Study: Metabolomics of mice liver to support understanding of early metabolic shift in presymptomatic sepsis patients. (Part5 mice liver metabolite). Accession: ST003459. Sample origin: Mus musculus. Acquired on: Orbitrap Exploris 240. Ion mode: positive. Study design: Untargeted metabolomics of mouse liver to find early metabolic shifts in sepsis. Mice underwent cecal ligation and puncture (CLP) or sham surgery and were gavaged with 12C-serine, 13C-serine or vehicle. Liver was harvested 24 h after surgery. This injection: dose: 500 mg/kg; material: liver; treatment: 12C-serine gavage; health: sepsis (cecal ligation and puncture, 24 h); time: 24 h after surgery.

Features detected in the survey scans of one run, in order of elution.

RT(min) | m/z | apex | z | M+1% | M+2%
11.85 | 97.101 | 6.6e4 | - | - | -
11.85 | 319.284 | 6.4e4 | - | - | -
11.86 | 139.112 | 8.1e4 | - | - | -
11.86 | 600.698 | 7.5e4 | - | - | -
11.86 | 631.393 | 7.1e4 | - | - | -
11.88 | 109.065 | 8.3e4 | - | - | -
11.89 | 527.435 | 2.5e5 | - | - | -
11.89 | 730.531 | 9.7e4 | - | - | -
11.89 | 619.527 | 7.9e4 | - | - | -
11.89 | 469.295 | 7.1e4 | - | - | -
11.90 | 193.143 | 8.3e4 | - | - | -
11.91 | 440.410 | 7.3e5 | 1 | 28 | -
11.91 | 377.229 | 2.5e5 | - | - | -
11.91 | 686.504 | 1.8e5 | - | - | -
11.91 | 270.279 | 1.6e5 | - | - | -
11.91 | 348.274 | 1.0e5 | - | - | -
11.91 | 591.496 | 6.8e4 | - | - | -
11.92 | 253.946 | 6.3e4 | - | - | -
11.94 | 507.793 | 6.4e5 | - | - | -
11.94 | 453.785 | 5.9e5 | - | - | -
11.94 | 521.773 | 5.9e5 | - | - | -
11.94 | 149.961 | 2.3e5 | - | - | -
11.94 | 148.977 | 1.9e5 | - | - | -
11.94 | 502.839 | 1.3e5 | - | - | -
11.94 | 543.842 | 9.4e4 | - | - | -
11.94 | 511.327 | 8.1e4 | - | - | -
11.94 | 564.359 | 7.7e4 | - | - | -
11.94 | 444.405 | 7.5e4 | - | - | -
11.95 | 642.479 | 2.5e5 | 1 | 36 | -
11.95 | 303.253 | 8.9e4 | - | - | -
11.95 | 467.301 | 7.4e4 | - | - | -
11.95 | 272.258 | 7.1e4 | - | - | -
11.95 | 103.050 | 7.0e4 | - | - | -
11.95 | 185.154 | 6.4e4 | - | - | -
11.96 | 225.148 | 1.0e5 | - | - | -
11.96 | 271.206 | 9.9e4 | - | - | -
11.96 | 200.165 | 8.8e4 | - | - | -
11.96 | 337.272 | 7.4e4 | - | - | -
11.96 | 139.075 | 7.2e4 | - | - | -
11.96 | 125.032 | 7.0e4 | - | - | -
11.96 | 537.462 | 6.9e4 | - | - | -
11.96 | 103.075 | 6.1e4 | - | - | -
11.97 | 513.322 | 9.0e4 | - | - | -
11.97 | 291.195 | 7.8e4 | - | - | -
11.97 | 573.358 | 7.8e4 | - | - | -
11.97 | 535.335 | 7.1e4 | - | - | -
11.97 | 495.224 | 7.0e4 | - | - | -
11.98 | 587.366 | 9.5e4 | - | - | -
11.98 | 285.298 | 7.3e4 | - | - | -
11.98 | 127.112 | 7.3e4 | - | - | -
11.98 | 518.812 | 7.2e4 | - | - | -
11.98 | 246.862 | 6.5e4 | - | - | -
11.98 | 193.970 | 6.3e4 | - | - | -
11.98 | 150.112 | 5.6e4 | - | - | -
11.99 | 300.290 | 3.9e5 | - | - | -
11.99 | 394.353 | 2.7e5 | - | - | -
11.99 | 517.778 | 7.9e4 | - | - | -
11.99 | 135.102 | 7.1e4 | - | - | -
11.99 | 168.102 | 7.0e4 | - | - | -
11.99 | 653.407 | 5.9e4 | - | - | -
12.00 | 470.812 | 3.9e5 | - | - | -
12.00 | 483.816 | 3.7e5 | - | - | -
12.00 | 598.452 | 3.2e5 | 1 | 30 | -
12.00 | 388.394 | 2.5e5 | 1 | 34 | -
12.00 | 533.280 | 1.7e5 | - | - | -
12.00 | 181.987 | 1.5e5 | - | - | -
12.00 | 215.126 | 8.2e4 | - | - | -
12.00 | 565.855 | 7.4e4 | - | - | -
12.00 | 237.221 | 7.0e4 | - | - | -
12.00 | 187.133 | 6.9e4 | - | - | -
12.00 | 315.134 | 6.8e4 | - | - | -
12.00 | 287.269 | 6.2e4 | - | - | -
12.01 | 72.044 | 9.4e4 | - | - | -
12.01 | 111.080 | 7.8e4 | - | - | -
12.01 | 624.236 | 7.6e4 | - | - | -
12.01 | 249.206 | 6.9e4 | - | - | -
12.02 | 804.488 | 1.2e5 | - | - | -
12.02 | 139.112 | 9.2e4 | - | - | -
12.02 | 135.117 | 7.7e4 | - | - | -
12.03 | 446.802 | 6.3e4 | - | - | -
12.06 | 792.591 | 1.1e5 | - | - | -
12.07 | 98.079 | 8.9e4 | - | - | -
12.07 | 258.214 | 8.6e4 | - | - | -
12.07 | 177.956 | 8.5e4 | - | - | -
12.07 | 123.055 | 7.5e4 | - | - | -
12.07 | 237.185 | 6.5e4 | - | - | -
12.07 | 365.303 | 5.7e4 | - | - | -
12.08 | 137.096 | 8.4e4 | - | - | -
12.08 | 573.359 | 6.7e4 | - | - | -
12.09 | 554.428 | 3.0e5 | 1 | 31 | -
12.09 | 244.191 | 9.1e4 | - | - | -
12.09 | 206.988 | 7.3e4 | - | - | -
12.09 | 320.920 | 6.2e4 | - | - | -
12.10 | 294.920 | 5.7e5 | - | - | -
12.10 | 471.796 | 4.4e5 | - | - | -
12.10 | 470.812 | 4.4e5 | - | - | -
12.10 | 483.816 | 3.3e5 | - | - | -
12.10 | 517.837 | 2.2e5 | - | - | -
12.10 | 489.805 | 2.1e5 | - | - | -
12.10 | 488.822 | 1.8e5 | - | - | -
12.10 | 501.827 | 1.6e5 | - | - | -
12.10 | 502.839 | 9.8e4 | - | - | -
12.10 | 267.230 | 9.8e4 | - | - | -
12.10 | 127.075 | 7.6e4 | - | - | -
12.10 | 601.374 | 6.7e4 | - | - | -
12.11 | 269.211 | 6.9e4 | - | - | -
12.12 | 388.342 | 1.5e5 | - | - | -
12.12 | 746.562 | 1.3e5 | - | - | -
12.12 | 213.185 | 8.6e4 | - | - | -
12.12 | 361.222 | 7.2e4 | - | - | -
12.12 | 114.055 | 6.6e4 | - | - | -
12.13 | 702.536 | 1.3e5 | - | - | -
12.13 | 70.073 | 9.1e4 | - | - | -
12.13 | 617.384 | 7.8e4 | - | - | -
12.13 | 121.101 | 7.1e4 | - | - | -
12.13 | 608.386 | 6.5e4 | - | - | -
12.13 | 326.147 | 6.4e4 | - | - | -
12.13 | 67.054 | 6.1e4 | - | - | -
12.13 | 237.148 | 6.0e4 | - | - | -
12.15 | 511.403 | 9.1e4 | - | - | -
12.15 | 163.075 | 6.9e4 | - | - | -
12.16 | 267.268 | 6.7e4 | - | - | -
12.16 | 469.329 | 6.4e4 | - | - | -
12.16 | 600.697 | 6.2e4 | - | - | -
12.16 | 196.126 | 5.9e4 | - | - | -
12.16 | 244.227 | 5.6e4 | - | - | -
12.17 | 535.335 | 9.1e4 | - | - | -
12.17 | 193.122 | 6.7e4 | - | - | -
12.17 | 679.341 | 6.1e4 | - | - | -
12.17 | 716.438 | 5.6e4 | - | - | -
12.18 | 510.400 | 2.7e5 | - | - | -
12.18 | 557.348 | 1.0e5 | - | - | -
12.18 | 670.233 | 6.1e4 | - | - | -
12.19 | 658.510 | 2.0e5 | 1 | 40 | -
12.19 | 139.075 | 7.1e4 | - | - | -
12.20 | 474.415 | 1.0e5 | - | - | -
12.20 | 491.309 | 7.5e4 | - | - | -
12.20 | 181.987 | 7.4e4 | - | - | -
12.20 | 503.799 | 7.2e4 | - | - | -
12.20 | 285.298 | 6.8e4 | - | - | -
12.20 | 631.393 | 6.6e4 | - | - | -
12.21 | 730.531 | 9.7e4 | - | - | -
12.21 | 150.027 | 7.6e4 | - | - | -
12.21 | 207.159 | 7.4e4 | - | - | -
12.21 | 246.862 | 7.0e4 | - | - | -
12.21 | 174.962 | 6.8e4 | - | - | -
12.21 | 172.170 | 6.7e4 | - | - | -
12.21 | 89.964 | 6.5e4 | - | - | -
12.21 | 97.101 | 6.4e4 | - | - | -
12.22 | 466.374 | 2.3e5 | 1 | 29 | -
12.22 | 344.316 | 1.7e5 | - | - | -
12.22 | 153.127 | 7.0e4 | - | - | -
12.22 | 359.243 | 6.3e4 | - | - | -
12.22 | 237.185 | 6.0e4 | - | - | -
12.23 | 113.096 | 7.0e4 | - | - | -
12.23 | 481.891 | 6.6e4 | - | - | -
12.23 | 397.271 | 6.4e4 | - | - | -
12.24 | 87.077 | 2.6e5 | - | - | -
12.25 | 614.484 | 2.3e5 | - | - | -
12.25 | 297.279 | 1.6e5 | - | - | -
12.25 | 579.361 | 8.7e4 | - | - | -
12.27 | 415.211 | 8.3e4 | - | - | -
12.27 | 521.829 | 7.3e4 | - | - | -
12.28 | 570.458 | 2.7e5 | 1 | 37 | -
12.28 | 337.271 | 1.1e5 | - | - | -
12.28 | 267.268 | 6.7e4 | - | - | -
12.28 | 347.125 | 6.1e4 | - | - | -
12.29 | 309.240 | 1.1e5 | - | - | -
12.29 | 296.899 | 8.8e4 | - | - | -
12.29 | 89.071 | 8.5e4 | - | - | -
12.29 | 200.164 | 5.8e4 | - | - | -
12.30 | 195.101 | 5.6e4 | - | - | -
12.31 | 642.479 | 1.9e5 | 1 | 45 | -
12.31 | 85.101 | 7.3e4 | - | - | -
12.31 | 315.253 | 5.8e4 | - | - | -
12.32 | 526.431 | 3.1e5 | 1 | 28 | -
12.32 | 503.887 | 1.0e5 | - | - | -
12.32 | 422.348 | 1.0e5 | - | - | -
12.32 | 206.089 | 9.6e4 | - | - | -
12.32 | 67.054 | 6.9e4 | - | - | -
12.32 | 148.973 | 5.7e4 | - | - | -
12.33 | 565.854 | 7.0e4 | - | - | -
12.33 | 143.107 | 6.9e4 | - | - | -
12.33 | 361.222 | 6.5e4 | - | - | -
12.34 | 491.309 | 7.5e4 | - | - | -
12.34 | 495.345 | 6.6e4 | - | - | -
12.34 | 467.301 | 6.3e4 | - | - | -
12.34 | 297.242 | 5.9e4 | - | - | -
12.34 | 184.144 | 5.8e4 | - | - | -
12.35 | 510.400 | 1.8e5 | - | - | -
12.35 | 287.258 | 7.5e4 | - | - | -
12.35 | 269.211 | 6.0e4 | - | - | -
12.35 | 257.247 | 5.9e4 | - | - | -
12.36 | 479.371 | 3.2e5 | 1 | 31 | -
12.36 | 482.405 | 2.9e5 | 1 | 29 | -
12.36 | 331.889 | 6.1e4 | - | - | -
12.36 | 246.862 | 5.8e4 | - | - | -
12.37 | 598.452 | 2.4e5 | 1 | 35 | -
12.39 | 332.860 | 8.9e4 | - | - | -
12.39 | 440.382 | 6.9e4 | - | - | -
